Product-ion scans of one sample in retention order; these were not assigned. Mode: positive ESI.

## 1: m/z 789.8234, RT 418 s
peak_mz: 80.8921 192.9513 315.1890 376.2501 389.9063 392.9137 394.2909 416.2315 421.2175 442.0914 554.2372 585.2843 604.7795 662.3241 663.3322 686.3815 721.0715 787.4734
I: 34 35 42 37 35 38 53 75 42 38 39 36 41 100 74 35 35 45

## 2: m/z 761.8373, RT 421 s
peak_mz: 268.0927 389.2654 390.2685 391.2712 394.2932 395.2944 632.3297 633.3377 634.3469 635.3474 636.3516 759.4320
I: 3 90 18 4 100 17 9 4 34 12 5 35

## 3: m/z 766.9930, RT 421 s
peak_mz: 276.1576 394.2919 395.2957 396.2939 636.3497 646.3511 751.4689 752.4669 762.4493 763.4515 764.4509
I: 2 100 34 5 6 3 4 3 3 10 6

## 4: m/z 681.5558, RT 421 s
peak_mz: 109.0658 230.9359 253.0634 372.2224 380.1773 394.2893 415.4107 450.2780 517.1675 530.1248 535.1733 615.3793 661.2018 662.1927 663.1994 664.1959 665.2118 679.2052
I: 10 11 11 10 10 26 10 11 12 10 12 10 26 32 24 18 18 100

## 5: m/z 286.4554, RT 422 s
peak_mz: 133.0970 141.9552 150.1319 158.9637 168.0711 184.8764 187.1694 213.1628 215.1485 220.9331 243.0987 249.2232 267.2303 269.3062 274.2162 284.3317
I: 38 40 46 40 55 50 48 42 61 48 60 42 53 51 51 100

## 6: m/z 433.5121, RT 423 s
peak_mz: 127.0724 129.0696 133.0671 147.0084 151.1111 158.9637 227.0672 286.3064 296.2143 312.2986 321.0650 340.6710 382.2676 396.7130 414.2967 418.2921 430.3470 431.3275
I: 51 41 67 41 39 39 37 39 46 67 38 39 62 45 70 38 50 100

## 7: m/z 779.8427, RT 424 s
peak_mz: 292.1224 331.0555 371.2226 389.2570 412.1727 448.2022 499.3292 517.1129 537.3010 540.2136 633.3350 648.3609 650.3285 651.3303 652.3508 706.7495 722.2896 777.4255
I: 11 9 11 17 9 9 9 8 12 13 10 13 19 15 14 10 9 100

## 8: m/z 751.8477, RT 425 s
peak_mz: 218.1134 228.0999 286.0997 373.2023 374.2074 389.2673 390.2658 622.3424 623.3463 635.3500 636.3649 637.3605 737.4457 739.4661 740.4644 747.4352 748.4300 749.4452
I: 8 8 7 8 8 86 11 20 7 7 21 7 12 40 7 11 29 100

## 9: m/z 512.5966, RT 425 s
peak_mz: 145.1015 182.0413 213.0784 231.1568 265.1754 318.8867 344.2459 344.2718 375.2820 389.2112 426.2530 426.2844 449.2527 494.3240 509.2519 510.2223 510.3012 510.8120
I: 25 29 34 31 26 27 27 25 31 29 62 54 26 100 26 28 47 28

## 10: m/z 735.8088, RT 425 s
peak_mz: 200.1080 206.1537 208.1716 218.1168 226.1805 228.1028 246.1124 262.1406 331.2016 367.2553 373.2090 471.2841 486.2912 504.3095 513.2927 608.3280 609.3365 613.3707
I: 22 22 21 82 25 95 38 100 67 19 28 19 18 20 20 28 22 17

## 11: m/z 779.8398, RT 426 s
peak_mz: 226.9472 235.1243 288.9179 327.1720 357.1182 389.2699 389.7060 390.2696 537.2889 563.6825 632.3511 650.3196 651.3385 652.3356 775.4655 776.4061 776.4617 777.4207
I: 13 11 10 9 9 22 17 13 10 9 11 24 14 9 15 14 14 100

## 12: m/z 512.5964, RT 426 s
peak_mz: 151.1527 227.1209 287.1622 316.2348 344.2591 375.2672 402.2206 404.2762 426.2632 426.2713 480.3060 493.2620 494.3268 494.4642 495.3257 496.2878 509.2985 510.2984
I: 12 11 11 11 20 14 13 18 13 11 14 11 100 21 43 11 32 32

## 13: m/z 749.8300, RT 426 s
peak_mz: 200.1083 246.1148 268.0894 278.1764 377.2391 389.2721 400.2001 525.2869 526.2888 620.3403 622.3447 623.3456 634.3501 635.3583 636.3576 637.3710 706.5919 747.4326
I: 6 10 8 7 9 10 7 7 7 11 100 53 9 11 24 11 6 22

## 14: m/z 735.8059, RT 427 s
peak_mz: 132.1018 208.1664 218.1186 226.9503 228.1011 246.1115 250.1822 262.1440 331.1996 373.2149 374.2123 487.3010 487.3349 504.3088 515.3128 600.4559 609.3279 612.3543
I: 28 51 70 23 100 48 27 54 87 58 27 22 21 51 21 21 20 23

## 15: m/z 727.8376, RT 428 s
peak_mz: 211.1540 218.1161 228.1020 228.1928 238.1793 248.1259 256.1910 264.1227 285.0985 317.1863 373.2106 374.2068 474.3011 475.3190 476.3228 504.3163 600.3582 601.3708
I: 23 67 100 34 65 65 70 34 23 25 72 34 25 31 27 27 77 25

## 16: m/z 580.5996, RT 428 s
peak_mz: 109.0974 111.1176 123.1157 125.1299 137.1288 223.2407 361.3794 362.3837 363.2726 363.3924 379.3914 380.3959 397.4023 398.4088 415.4130 416.2866 416.4200 520.2858
I: 10 10 9 10 9 15 28 13 8 8 100 50 13 24 48 8 39 9

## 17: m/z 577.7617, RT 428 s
peak_mz: 123.1147 125.1292 137.1297 139.1461 195.2079 265.2912 279.3120 349.3794 361.3802 362.3835 379.3925 380.3967 381.3953 397.4041 398.4036 415.4137 416.4166 417.4184
I: 15 5 10 7 7 8 5 6 26 6 100 49 6 27 10 58 29 8

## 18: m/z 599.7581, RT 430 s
peak_mz: 185.0399 225.1251 253.1422 277.2120 311.2551 312.2581 313.2092 437.3925 452.3400 475.7395 490.1593 498.2756 509.4092 596.4324 596.8536 596.9380 597.3881 597.4496
I: 20 13 14 13 100 24 12 31 21 12 13 13 17 32 15 21 18 29

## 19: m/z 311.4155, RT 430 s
peak_mz: 112.1099 131.0844 173.2246 203.0853 213.1768 279.2265 291.2013 299.7064 308.7128 308.7498 309.1356 309.2148
I: 40 46 45 45 43 43 52 74 95 55 48 100

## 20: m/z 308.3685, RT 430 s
peak_mz: 110.9417 126.9780 131.0548 149.0099 157.0851 159.1214 160.0061 167.1821 197.2194 226.1233 236.0859 242.1994 243.1447 287.2121 289.1677 299.2003 306.2210 306.2796
I: 81 73 61 73 63 100 85 64 64 63 95 75 63 76 93 88 68 78

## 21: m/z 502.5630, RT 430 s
peak_mz: 109.0947 181.9900 183.0652 205.0379 215.0867 222.1142 349.1168 351.1309 388.2007 389.2012 432.2813 436.3032 445.0658 456.3392 458.3987 473.1739 486.2906 500.3474
I: 58 52 52 56 63 62 54 59 100 52 53 69 52 51 59 56 49 48

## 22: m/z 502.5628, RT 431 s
peak_mz: 180.1108 185.1224 196.9430 299.1041 299.1970 325.2492 356.1898 373.3300 385.2995 386.3390 391.2074 395.2221 443.3384 453.2887 461.2350 468.2600 480.2506 482.3458
I: 78 79 71 100 81 91 98 95 90 72 81 81 90 74 90 88 98 81

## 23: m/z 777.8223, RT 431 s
peak_mz: 197.0603 200.9560 248.0244 318.7088 422.1979 487.3313 554.0071 612.1750 626.3300 650.3203 651.3275 652.3267 653.3267 747.4218 748.4318 767.2812 774.4415 775.4257
I: 19 18 19 18 19 18 19 19 19 100 58 27 28 20 25 23 31 50

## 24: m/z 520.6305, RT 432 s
peak_mz: 133.0630 134.0664 150.0912 191.1781 233.1870 250.2170 382.2729 383.2770 400.2801 414.3009 415.3009 416.3020 470.3296 471.3289 488.3360 489.3407 502.3501 518.2958
I: 49 11 45 18 38 23 81 27 19 43 19 11 13 21 100 56 18 12

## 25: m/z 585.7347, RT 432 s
peak_mz: 109.0969 133.0807 155.0941 183.0358 285.1659 301.1620 389.7057 402.6830 403.1942 447.6892 476.2260 515.1693 545.8422 546.2281 550.3464 570.9516 582.3369 583.4559
I: 85 75 82 75 100 76 80 85 91 95 98 84 98 75 85 75 93 80

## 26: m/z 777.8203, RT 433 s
peak_mz: 122.0650 208.1380 281.1250 288.9312 339.2215 389.1795 389.2149 426.2139 540.2034 631.3694 650.3208 651.3224 653.3189 740.4815 742.8982 747.4337 774.4429 775.4290
I: 23 23 28 27 25 22 27 22 23 25 100 26 37 27 23 34 31 28

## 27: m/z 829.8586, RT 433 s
peak_mz: 147.0685 185.0114 192.0622 286.0991 389.7135 405.1462 524.2498 634.3449 635.3519 636.3383 714.1208 743.4514 759.0423 761.4466 762.4496 763.4529 764.4560 768.2571
I: 3 3 3 3 3 3 3 24 8 4 3 3 3 100 42 12 7 3

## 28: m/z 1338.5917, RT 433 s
peak_mz: 761.4460 762.4476 763.4467 764.4531
I: 100 39 14 4

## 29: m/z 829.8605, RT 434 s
peak_mz: 634.3446 635.3491 648.3673 761.4461 761.5641 762.4491 763.4504 764.4547 827.4235
I: 22 6 2 100 2 53 12 4 2

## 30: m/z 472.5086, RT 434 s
peak_mz: 116.0520 118.0279 139.0332 189.1589 195.1102 232.0864 234.0790 235.1060 262.0709 268.9698 280.1952 374.2343 380.1425 388.6736 389.2156 399.2173 423.8883 452.3195
I: 51 100 91 49 55 46 41 45 47 40 78 90 39 49 45 39 39 43

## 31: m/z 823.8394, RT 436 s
peak_mz: 268.1080 331.1968 361.2054 405.2043 411.1603 429.1675 430.1687 493.2791 634.3450 651.3101 667.3016 668.3061 739.4633 761.4443 777.4095 778.4170 779.4045 820.4877
I: 4 5 4 6 7 9 5 4 14 6 17 5 12 100 27 6 6 4

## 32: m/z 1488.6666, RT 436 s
peak_mz: 504.3053 711.4669 739.4651 740.4669 741.4667 749.4467 750.4489 756.4906 757.4940 761.4454 762.4492
I: 5 2 100 28 4 8 5 15 3 11 4

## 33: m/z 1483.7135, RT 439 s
peak_mz: 727.4635 728.4662 739.4653 740.4648 741.4736 744.4946 749.4478 750.4501 751.4545 757.4944 761.4476 762.4512 763.4520
I: 12 8 13 6 3 3 100 30 10 2 91 29 6

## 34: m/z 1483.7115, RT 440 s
peak_mz: 727.4642 728.4653 729.4690 739.4623 740.4641 741.4743 744.4892 745.4945 749.4460 750.4498 751.4528 761.4479 762.4505 763.4525
I: 14 10 3 14 7 2 5 3 97 40 9 100 35 7

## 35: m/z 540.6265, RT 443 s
peak_mz: 128.0179 237.0739 335.0924 355.1983 361.2056 389.2079 389.7108 389.8390 390.2098 392.2120 392.7163 393.2169 398.2172 398.7206 399.2119 405.2056 406.2112 511.3545
I: 6 7 6 8 7 100 57 6 24 8 6 10 20 12 6 14 6 13

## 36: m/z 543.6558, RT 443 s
peak_mz: 101.1103 113.9670 200.0458 234.1151 345.1842 355.1960 361.2123 389.2077 389.7107 390.2086 390.7114 391.2019 391.6931 398.7191 399.1960 406.2130 423.2301 513.3593
I: 14 13 13 13 14 17 23 86 100 29 41 26 16 19 13 14 13 16

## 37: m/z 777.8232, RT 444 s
peak_mz: 107.9688 221.0589 282.0700 299.9531 390.2184 478.3099 580.3574 627.3694 647.3421 648.3318 649.3198 650.3251 651.3243 652.3218 656.2023 662.3452 774.4595 775.4279
I: 10 8 12 18 9 12 9 11 12 29 10 94 21 13 8 14 12 100

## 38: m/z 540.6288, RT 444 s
peak_mz: 165.1296 195.1507 228.0983 361.2204 362.2138 389.2089 389.2556 389.7090 390.2110 391.6963 392.2140 398.2146 401.2352 405.2040 406.2042 411.1533 423.2166 521.8218
I: 7 9 7 8 13 100 7 62 17 9 12 18 8 30 10 8 12 7

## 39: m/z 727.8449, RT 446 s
peak_mz: 177.0528 196.1664 210.1861 218.1169 228.1001 229.1050 246.1107 247.1130 262.1406 331.2007 332.2057 355.2587 359.1936 373.2113 459.2810 490.2919 504.3059 505.3061
I: 15 20 19 38 100 22 73 16 74 75 16 19 63 46 17 15 86 25

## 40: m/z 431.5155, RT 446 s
peak_mz: 100.0380 130.0651 148.0739 154.1226 158.0601 189.1635 193.0963 207.1741 236.1976 278.2125 306.2067 307.2042 310.2360 354.2523 371.2696 372.2702 399.2634 403.2971
I: 9 12 31 10 10 10 38 11 17 17 16 11 12 9 100 42 41 14

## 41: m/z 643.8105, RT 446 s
peak_mz: 183.0741 219.1095 234.0276 243.1422 255.0616 267.1100 313.3046 335.1734 360.2000 399.3120 399.6898 415.2802 494.8080 552.2277 600.7717 608.4230 640.4048 641.4117
I: 36 50 36 37 33 40 38 38 34 36 43 46 47 34 40 45 44 100

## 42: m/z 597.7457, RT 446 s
peak_mz: 159.0922 162.0749 227.1124 245.0477 259.9431 264.2367 328.9123 352.1795 389.1988 389.7092 405.1938 424.1333 435.3944 449.2390 452.2715 570.4415 581.3437 595.3830
I: 54 56 55 55 56 54 72 55 55 54 54 63 62 59 56 62 54 100

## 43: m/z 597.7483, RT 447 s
peak_mz: 151.1136 172.0981 177.0295 189.1260 211.0586 271.1171 295.1798 344.6986 357.2181 413.2298 445.2487 491.3427 529.3522 563.3010 575.8698 594.8301 595.3281 595.3823
I: 28 32 52 34 39 35 29 37 35 34 33 40 33 32 29 28 31 100

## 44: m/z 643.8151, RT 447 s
peak_mz: 91.0741 215.1043 297.0423 314.1423 326.2177 334.1022 353.2732 505.1050 506.2683 518.1149 539.1567 560.3723 607.2830 611.4528 627.7411 640.4117 641.3151 641.3906
I: 66 76 68 65 65 79 66 77 68 66 81 71 69 66 79 81 66 100

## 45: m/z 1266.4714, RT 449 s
peak_mz: 143.0814 163.1144 177.0350 323.1243 368.2758 391.2103 556.3534 634.3544 639.9691 711.4822 761.2542 761.4468 761.6000 762.4484 763.4533 764.4610 810.2092 906.4731
I: 4 4 4 4 4 4 4 4 4 4 4 100 4 55 14 7 4 4

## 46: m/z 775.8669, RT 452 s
peak_mz: 116.9374 285.0851 524.2462 546.3282 547.3146 591.3782 634.3439 648.3590 649.3568 650.3185 651.3211 652.3519 653.3651 660.4108 664.3213 739.4609 740.4753 773.4326
I: 16 17 16 20 20 16 16 30 30 32 16 100 25 20 17 27 27 36

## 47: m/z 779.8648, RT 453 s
peak_mz: 278.1727 399.2915 431.0940 540.3147 547.3256 562.2022 588.3176 634.3453 635.3450 650.3212 651.3230 652.3538 653.3586 655.3711 739.5251 749.4434 776.4661 777.4240
I: 10 12 7 8 11 7 7 12 14 12 15 54 27 9 7 7 24 100

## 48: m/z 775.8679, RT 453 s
peak_mz: 395.1491 446.2343 546.3029 560.8067 634.3401 635.3503 646.3452 647.3491 648.3658 649.4415 650.3217 651.3256 652.3566 653.3594 749.4727 772.5006 773.3945 773.4564
I: 21 31 20 21 51 23 31 26 50 25 58 48 100 35 22 20 29 33

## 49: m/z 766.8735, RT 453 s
peak_mz: 268.0929 373.2422 539.3157 635.3470 636.3596 637.3643 638.3679 649.3970 650.3693 762.4481 763.4602 764.4650
I: 3 3 4 11 48 19 8 3 3 8 100 72

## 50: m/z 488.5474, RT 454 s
peak_mz: 95.0102 121.0675 131.0737 133.0963 149.0931 173.0786 176.1467 180.0712 189.1044 216.1827 261.9515 352.2312 389.2139 437.1879 485.2847 485.7825 485.8022 486.2665
I: 31 29 30 30 27 26 36 30 27 27 32 30 28 28 36 57 42 100

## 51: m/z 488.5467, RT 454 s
peak_mz: 119.0836 182.0766 227.1272 276.0838 281.1349 290.0889 306.1717 319.8640 323.6792 430.6647 448.1892 449.3103 452.3135 460.5174 473.3417 485.3333 486.2719 486.3011
I: 54 48 47 44 58 45 53 43 48 48 59 44 57 45 47 51 67 100

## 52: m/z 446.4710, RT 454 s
peak_mz: 146.1056 151.0920 158.9591 163.0412 164.0717 171.1107 175.0895 295.9570 301.1618 304.2599 311.2861 312.2923 313.2899 326.2903 391.1477 405.3096 429.3980 444.3571
I: 10 10 11 11 10 10 10 10 10 10 9 100 20 10 11 9 11 12

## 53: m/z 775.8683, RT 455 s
peak_mz: 173.1389 395.1569 446.2426 488.2791 546.3070 634.3865 648.3618 649.3627 650.3087 650.3658 652.3438 653.3552 693.4225 727.4286 749.4423 772.4896 773.4067 773.4741
I: 26 35 32 26 41 24 100 44 30 49 62 32 25 27 41 62 45 35

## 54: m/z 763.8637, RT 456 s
peak_mz: 268.0943 278.1725 286.1055 287.1082 373.2408 525.2366 536.2803 539.3081 634.3481 635.3503 636.3629 637.3658 638.3715 649.3953 650.3860 760.4341 761.4465
I: 3 5 3 2 5 2 2 7 14 12 100 35 12 5 4 7 62

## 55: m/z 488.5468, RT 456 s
peak_mz: 181.9453 187.0709 220.9424 230.0635 240.0961 251.0927 301.1864 303.0643 325.0736 332.0048 336.9389 370.2457 413.2881 427.3274 447.2511 452.3114 453.2925 470.2784
I: 58 86 99 70 58 62 66 73 73 65 79 61 68 61 63 100 59 65

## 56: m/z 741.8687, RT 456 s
peak_mz: 210.1849 218.1169 228.1020 228.1920 246.1132 262.1433 331.1992 332.2076 359.1953 369.2745 373.2106 374.2225 473.2977 486.3044 504.3081 518.3312 614.3814 739.4627
I: 41 80 76 23 100 80 70 24 65 23 60 25 25 32 27 44 53 89

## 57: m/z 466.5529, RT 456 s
peak_mz: 130.0714 146.0924 147.0803 165.0418 168.0356 182.0719 183.0569 184.0662 185.0549 200.0832 201.0865 417.2614 434.2798 435.2843 436.2773 437.2802 463.2718 464.2959
I: 12 8 14 9 10 49 31 20 17 9 7 7 100 34 43 14 7 7

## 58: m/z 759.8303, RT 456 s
peak_mz: 268.0939 278.1703 279.1765 286.1074 373.2491 539.3084 632.3317 633.3339 634.3484 635.3494 636.3621 637.3647 638.3649 648.3604 649.3889 650.3809 741.4829
I: 5 8 3 2 3 6 6 3 19 9 100 19 3 2 3 3 6

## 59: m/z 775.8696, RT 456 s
peak_mz: 109.0999 276.1140 286.9093 522.2600 546.3123 552.3191 570.3231 646.3359 648.3599 649.3688 650.3615 652.3426 653.3548 674.3806 728.3946 739.4564 772.4943 773.4387
I: 12 12 12 13 16 12 14 14 100 43 13 23 25 12 13 13 19 23

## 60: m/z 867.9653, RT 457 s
peak_mz: 226.9568 233.0094 253.0798 294.9454 302.1647 370.2000 401.2073 470.2961 518.1899 538.3026 613.8491 682.4048 683.4089 684.4159 792.6724 833.8218 865.4404 865.5334
I: 53 60 49 61 47 43 61 45 53 57 44 100 51 52 47 47 45 46

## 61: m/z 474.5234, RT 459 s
peak_mz: 192.0663 238.1062 422.2666
I: 100 92 63

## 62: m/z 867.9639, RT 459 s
peak_mz: 158.9671 171.1113 197.0195 259.9534 399.2811 471.2721 474.2648 483.0804 542.2826 599.4181 682.4017 682.4971 683.4114 683.4292 695.4800 718.7371 760.7468 779.2861
I: 29 35 40 33 31 29 31 31 34 33 100 44 35 34 38 30 31 30

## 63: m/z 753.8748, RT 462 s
peak_mz: 218.1152 228.1020 229.1059 246.1124 262.1418 276.1581 345.2188 347.2277 373.2130 486.2952 504.3051 518.3210 632.3320 739.4620 741.4807 742.4786 750.4522 751.4571
I: 45 41 17 30 35 44 49 18 46 40 26 20 25 18 100 18 27 24

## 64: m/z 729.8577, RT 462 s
peak_mz: 109.0813 178.1067 180.1010 211.1868 218.1255 223.1691 278.1677 280.1295 337.1327 359.2118 375.2163 474.2955 602.3762 603.3781 604.3853 616.3927 617.2401 727.4604
I: 20 22 18 21 23 22 29 18 21 19 20 21 100 37 21 37 18 59

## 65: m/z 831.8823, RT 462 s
peak_mz: 163.1076 221.1436 276.2056 278.0914 304.2259 312.1966 368.3265 488.2802 636.3631 637.3736 638.3801 761.4396 762.9152 763.1021 763.4627 764.4669 765.4768 828.4345
I: 7 7 12 8 8 9 9 8 23 14 8 10 7 8 100 83 23 8

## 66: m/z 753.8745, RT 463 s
peak_mz: 218.1167 228.1010 240.1953 246.1113 252.1970 262.1406 276.1563 331.2010 345.2161 373.2115 377.2049 486.2953 504.2970 518.3223 737.4531 740.4670 741.4771 742.4827
I: 11 13 6 16 7 12 5 25 7 19 7 8 7 5 5 5 100 11

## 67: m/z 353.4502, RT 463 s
peak_mz: 102.9160 136.9328 177.1676 190.8761 195.0966 200.0719 211.1517 237.0412 274.0940 275.2679 288.9196 322.2562 331.3123 335.0384 336.2482 338.3276 351.2784
I: 58 65 57 54 55 91 58 63 55 54 71 57 65 80 57 68 100

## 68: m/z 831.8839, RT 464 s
peak_mz: 153.1262 212.1184 219.1417 233.1182 300.0028 329.2440 331.2290 636.3594 637.3691 701.8307 724.3464 762.4357 763.4594 763.5733 764.4666 765.4658 767.4720 829.5532
I: 4 5 4 5 4 4 4 13 12 6 5 4 100 5 55 16 5 5

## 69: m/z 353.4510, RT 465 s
peak_mz: 98.9821 112.0267 133.0839 141.9559 142.0863 220.9246 223.0352 295.2014 309.2084 309.2469 315.1529 315.1811 322.3030 326.6970 349.3030 351.2133 351.2580 351.3009
I: 49 85 54 51 65 53 69 58 62 63 50 56 51 56 54 63 63 100

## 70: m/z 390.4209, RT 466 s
peak_mz: 100.1130 180.1357 195.0914 221.1436 248.1254 266.1393 305.6956 307.1698 325.1801 329.1869 335.1009 343.1941 351.2992 363.2316 373.2162 381.2354 382.2238 382.7292
I: 94 54 52 54 77 66 59 65 80 53 53 75 86 75 68 76 52 100

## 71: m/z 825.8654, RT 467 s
peak_mz: 331.1973 385.1785 407.2214 408.2344 411.1584 429.1666 447.1808 636.3610 651.3149 667.3005 668.3098 741.4813 744.5076 763.4619 764.4609 779.4294 780.4316 781.3680
I: 6 5 8 6 5 6 4 25 7 7 7 8 4 100 12 20 9 4

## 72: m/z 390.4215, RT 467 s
peak_mz: 100.1114 100.1276 101.1095 149.0216 194.0783 198.1125 226.1131 248.1377 266.1484 299.1284 307.1712 321.1074 325.1710 351.3152 361.2241 363.2350 382.2293 382.7298
I: 100 48 37 59 36 37 41 37 38 39 53 39 45 38 42 54 95 43

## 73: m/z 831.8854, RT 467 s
peak_mz: 636.3624 637.3619 638.3759 650.3610 741.4809 742.4738 763.4633 764.4649 765.4683 766.4702
I: 19 6 2 2 3 2 100 52 17 4

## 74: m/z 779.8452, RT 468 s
peak_mz: 298.1485 373.2058 378.2358 410.1899 648.3555 649.3741 650.3691 652.3386 653.3408 654.3420 666.3521 749.4413 767.9372 768.4418 775.2130 775.4677 776.4684 777.4670
I: 15 15 14 15 19 51 17 100 63 51 14 17 25 30 15 30 80 43

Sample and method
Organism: Cyanobacteria
Instrument: maXis
Preparation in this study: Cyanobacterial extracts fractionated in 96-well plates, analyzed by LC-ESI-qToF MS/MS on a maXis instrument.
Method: LC-ESI-qToF MS/MS, maXis
Study: Cyanobacteria
